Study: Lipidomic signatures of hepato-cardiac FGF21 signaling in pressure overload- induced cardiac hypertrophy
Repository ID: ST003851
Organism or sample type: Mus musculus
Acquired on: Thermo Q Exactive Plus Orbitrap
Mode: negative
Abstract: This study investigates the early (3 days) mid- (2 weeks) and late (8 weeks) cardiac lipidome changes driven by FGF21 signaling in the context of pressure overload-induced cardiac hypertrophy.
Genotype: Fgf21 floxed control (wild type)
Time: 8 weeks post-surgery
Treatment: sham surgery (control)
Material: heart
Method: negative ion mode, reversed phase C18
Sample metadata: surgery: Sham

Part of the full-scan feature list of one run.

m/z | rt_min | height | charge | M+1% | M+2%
369.0362 | 10.44 | 7.0e4 | - | - | -
212.1034 | 10.44 | 6.1e4 | - | - | -
743.6116 | 10.45 | 2.2e5 | 1 | 57 | -
743.5976 | 10.45 | 1.4e5 | 1 | 69 | -
820.6195 | 10.46 | 2.7e5 | 1 | 64 | 13
876.4867 | 10.46 | 1.9e5 | - | - | -
951.5602 | 10.46 | 1.3e5 | - | - | -
742.6328 | 10.46 | 1.2e5 | - | - | -
793.6006 | 10.46 | 1.1e5 | 1 | 47 | 48
1141.8444 | 10.46 | 1.0e5 | - | - | -
162.8873 | 10.46 | 9.2e4 | - | - | -
924.4920 | 10.46 | 8.3e4 | - | - | -
180.8894 | 10.46 | 6.2e4 | - | - | -
615.0465 | 10.46 | 6.2e4 | - | - | -
762.6013 | 10.47 | 3.3e5 | - | - | -
925.4907 | 10.47 | 2.3e5 | 1 | 60 | 28
917.6074 | 10.47 | 2.1e5 | 1 | 60 | -
788.5613 | 10.47 | 2.0e5 | - | - | -
830.6488 | 10.47 | 1.9e5 | - | - | -
473.2830 | 10.47 | 1.6e5 | 1 | 34 | -
871.6168 | 10.47 | 1.0e5 | 1 | 62 | -
293.1797 | 10.47 | 6.2e4 | - | - | -
747.6126 | 10.48 | 6.2e4 | - | - | -
844.5945 | 10.50 | 1.5e5 | 1 | 32 | -
196.8781 | 10.50 | 6.2e4 | - | - | -
198.9410 | 10.53 | 3.4e5 | - | - | -
839.6196 | 10.53 | 1.8e5 | - | - | -
819.5753 | 10.53 | 1.3e5 | - | - | -
202.9389 | 10.54 | 3.8e5 | - | - | -
789.5650 | 10.54 | 1.1e5 | - | - | -
818.5719 | 10.57 | 2.3e5 | - | - | -
802.5775 | 10.57 | 9.2e4 | - | - | -
818.6201 | 10.58 | 1.2e5 | - | - | -
955.5226 | 10.61 | 6.7e4 | 1 | 62 | -
817.6170 | 10.62 | 4.6e5 | - | - | -
228.9051 | 10.62 | 7.3e4 | - | - | -
371.0152 | 10.62 | 7.3e4 | - | - | -
850.5617 | 10.67 | 1.1e5 | 1 | 57 | -
199.8503 | 10.68 | 3.5e5 | - | - | -
240.8251 | 10.68 | 3.4e5 | - | - | -
334.8557 | 10.68 | 1.9e5 | - | - | -
200.8505 | 10.68 | 9.6e4 | - | - | -
637.5424 | 10.68 | 6.7e4 | - | - | -
246.8238 | 10.69 | 4.9e5 | - | - | -
336.8564 | 10.69 | 2.7e5 | - | - | -
248.8258 | 10.69 | 1.7e5 | - | - | -
258.9009 | 10.69 | 1.7e5 | - | - | -
330.8577 | 10.69 | 1.4e5 | - | - | -
216.8532 | 10.69 | 1.2e5 | - | - | -
908.6410 | 10.69 | 1.0e5 | 1 | 59 | -
212.9974 | 10.69 | 6.9e4 | - | - | -
244.8230 | 10.71 | 3.9e5 | - | - | -
243.8241 | 10.71 | 3.7e5 | - | - | -
201.8582 | 10.71 | 2.4e5 | - | - | -
242.8234 | 10.71 | 2.3e5 | - | - | -
245.8243 | 10.71 | 2.2e5 | - | - | -
198.9035 | 10.71 | 2.2e5 | - | - | -
333.8567 | 10.71 | 1.9e5 | - | - | -
198.8636 | 10.71 | 1.3e5 | - | - | -
332.8561 | 10.71 | 1.1e5 | - | - | -
335.8568 | 10.71 | 1.1e5 | - | - | -
702.5458 | 10.71 | 1.1e5 | - | - | -
182.9184 | 10.71 | 9.7e4 | - | - | -
823.5832 | 10.71 | 7.7e4 | - | - | -
247.8239 | 10.71 | 6.7e4 | - | - | -
215.8454 | 10.71 | 6.2e4 | - | - | -
245.8947 | 10.72 | 4.4e5 | - | - | -
183.9162 | 10.72 | 1.5e5 | - | - | -
217.8777 | 10.72 | 1.4e5 | - | - | -
338.8582 | 10.72 | 1.3e5 | - | - | -
359.8463 | 10.72 | 1.1e5 | - | - | -
227.9066 | 10.72 | 1.1e5 | - | - | -
247.8923 | 10.72 | 7.4e4 | - | - | -
171.8842 | 10.72 | 6.9e4 | - | - | -
349.8173 | 10.72 | 6.7e4 | - | - | -
161.9124 | 10.72 | 6.6e4 | - | - | -
202.8565 | 10.72 | 6.3e4 | - | - | -
515.0152 | 10.72 | 6.2e4 | - | - | -
209.0036 | 10.72 | 6.1e4 | - | - | -
874.4765 | 10.83 | 6.3e4 | - | - | -
308.9981 | 10.84 | 6.4e4 | - | - | -
235.1450 | 10.84 | 6.2e4 | - | - | -
746.6152 | 10.86 | 1.3e5 | - | - | -
640.6258 | 10.86 | 1.1e5 | - | - | -
757.5590 | 10.86 | 7.1e4 | - | - | -
251.1401 | 10.86 | 7.0e4 | - | - | -
875.4738 | 10.88 | 2.1e5 | 1 | 47 | -
900.5960 | 10.88 | 9.7e4 | 1 | 50 | -
894.6246 | 10.88 | 7.9e4 | 1 | 60 | -
563.0332 | 10.88 | 6.8e4 | - | - | -
519.0270 | 10.88 | 6.6e4 | - | - | -
591.0478 | 10.88 | 6.6e4 | - | - | -
385.0313 | 10.88 | 6.4e4 | - | - | -
176.0706 | 10.88 | 6.2e4 | - | - | -
835.6178 | 10.89 | 3.9e5 | - | - | -
981.5383 | 10.89 | 1.8e5 | - | - | -
826.4708 | 10.89 | 1.0e5 | - | - | -
259.0010 | 10.89 | 9.9e4 | - | - | -
773.5904 | 10.89 | 8.1e4 | - | - | -
529.0308 | 10.89 | 7.7e4 | - | - | -
730.6198 | 10.89 | 7.1e4 | - | - | -
583.0400 | 10.89 | 6.8e4 | - | - | -
342.8557 | 10.90 | 1.2e5 | - | - | -
822.5803 | 10.90 | 1.0e5 | - | - | -
849.5986 | 10.91 | 1.7e5 | - | - | -
946.5860 | 10.91 | 1.4e5 | 1 | 67 | -
980.5397 | 10.91 | 1.1e5 | - | - | -
341.8579 | 10.91 | 7.9e4 | - | - | -
501.0365 | 10.92 | 6.7e4 | - | - | -
533.0427 | 10.92 | 6.4e4 | - | - | -
726.6458 | 10.92 | 6.3e4 | - | - | -
403.0215 | 10.92 | 6.3e4 | - | - | -
846.6356 | 10.92 | 6.2e4 | - | - | -
756.5562 | 10.93 | 1.3e5 | - | - | -
397.0311 | 10.94 | 6.1e4 | - | - | -
982.5400 | 10.95 | 1.1e5 | - | - | -
769.6131 | 10.95 | 6.5e4 | - | - | -
772.5881 | 10.97 | 1.5e5 | - | - | -
212.9974 | 10.97 | 8.5e4 | - | - | -
850.6015 | 10.98 | 1.0e5 | - | - | -
836.6208 | 10.99 | 7.7e4 | - | - | -
790.5670 | 11.03 | 1.2e5 | - | - | -
1233.7361 | 11.08 | 9.9e4 | 1 | 76 | -
207.0043 | 11.08 | 6.4e4 | - | - | -
627.5324 | 11.11 | 2.4e5 | - | - | -
768.5557 | 11.14 | 9.7e4 | 1 | 47 | -
724.5197 | 11.16 | 1.1e5 | - | - | -
628.5358 | 11.16 | 9.2e4 | - | - | -
653.5846 | 11.23 | 7.4e4 | - | - | -
178.8577 | 11.24 | 1.1e5 | - | - | -
882.6247 | 11.26 | 2.3e5 | 1 | 49 | 16
330.8576 | 11.26 | 2.2e5 | - | - | -
245.0042 | 11.30 | 7.2e4 | - | - | -
541.4779 | 11.32 | 1.4e5 | 1 | 38 | -
349.8172 | 11.32 | 9.2e4 | - | - | -
803.5812 | 11.38 | 1.1e5 | 1 | 46 | -
729.5645 | 11.39 | 4.4e5 | 1 | 25 | -
178.8577 | 11.39 | 1.3e5 | - | - | -
212.9102 | 11.39 | 1.2e5 | - | - | -
908.6402 | 11.39 | 9.2e4 | - | - | -
649.4550 | 11.42 | 3.9e5 | 1 | 43 | -
802.5772 | 11.42 | 1.6e5 | - | - | -
161.8929 | 11.44 | 3.8e5 | - | - | -
330.8577 | 11.44 | 3.6e5 | 1 | 9 | -
224.8798 | 11.44 | 1.6e5 | - | - | -
376.8362 | 11.44 | 1.2e5 | - | - | -
226.9087 | 11.44 | 1.1e5 | - | - | -
189.8880 | 11.46 | 2.9e5 | - | - | -
183.9162 | 11.46 | 2.1e5 | - | - | -
218.8773 | 11.46 | 1.4e5 | - | - | -
219.8781 | 11.54 | 2.2e5 | - | - | -
178.8577 | 11.54 | 1.4e5 | - | - | -
801.6305 | 11.59 | 9.2e4 | - | - | -
176.8582 | 11.59 | 6.9e4 | - | - | -
210.8479 | 11.61 | 7.5e4 | - | - | -
244.9035 | 11.61 | 6.6e4 | - | - | -
245.9034 | 11.61 | 6.3e4 | - | - | -
800.6270 | 11.63 | 2.0e5 | - | - | -
805.6456 | 11.63 | 1.9e5 | 1 | 65 | -
752.5608 | 11.64 | 3.1e5 | 1 | 53 | 17
653.5483 | 11.64 | 1.4e5 | 1 | 35 | -
212.9974 | 11.64 | 6.3e4 | - | - | -
806.5718 | 11.66 | 1.3e5 | 1 | 68 | -
301.8664 | 11.66 | 8.5e4 | - | - | -
293.1798 | 11.66 | 6.4e4 | - | - | -
339.7882 | 11.66 | 6.2e4 | - | - | -
174.8870 | 11.66 | 6.1e4 | - | - | -
163.8865 | 11.67 | 2.0e5 | - | - | -
750.5346 | 11.68 | 7.0e4 | - | - | -
202.8564 | 11.69 | 1.2e5 | - | - | -
812.5822 | 11.69 | 7.7e4 | - | - | -
176.8583 | 11.69 | 7.2e4 | - | - | -
217.8534 | 11.69 | 6.2e4 | - | - | -
178.8577 | 11.72 | 1.4e5 | - | - | -
890.6298 | 11.75 | 9.2e4 | - | - | -
884.6404 | 11.76 | 9.8e4 | 1 | 50 | -
184.8888 | 11.77 | 4.4e5 | - | - | -
216.8791 | 11.77 | 2.5e5 | - | - | -
893.4853 | 11.77 | 7.7e4 | 1 | 56 | -
245.8243 | 11.78 | 4.4e5 | - | - | -
164.8943 | 11.78 | 3.9e5 | - | - | -
158.8919 | 11.78 | 3.8e5 | - | - | -
171.8842 | 11.78 | 2.3e5 | - | - | -
210.8480 | 11.78 | 9.0e4 | - | - | -
206.9720 | 11.79 | 1.0e5 | - | - | -
747.5655 | 11.79 | 8.7e4 | - | - | -
245.8159 | 11.79 | 7.7e4 | - | - | -
195.8544 | 11.80 | 1.0e5 | - | - | -
241.8253 | 11.80 | 9.7e4 | - | - | -
161.8844 | 11.83 | 4.4e5 | - | - | -
192.8895 | 11.83 | 3.1e5 | - | - | -
332.8561 | 11.83 | 2.2e5 | - | - | -
188.8867 | 11.84 | 4.9e5 | - | - | -
216.8532 | 11.84 | 2.1e5 | - | - | -
160.8851 | 11.84 | 1.8e5 | - | - | -
197.8514 | 11.84 | 1.4e5 | - | - | -
891.6327 | 11.84 | 6.2e4 | - | - | -
178.8576 | 11.86 | 1.1e5 | - | - | -
325.1810 | 11.87 | 1.3e5 | - | - | -
764.5610 | 11.90 | 1.8e5 | 1 | 48 | -
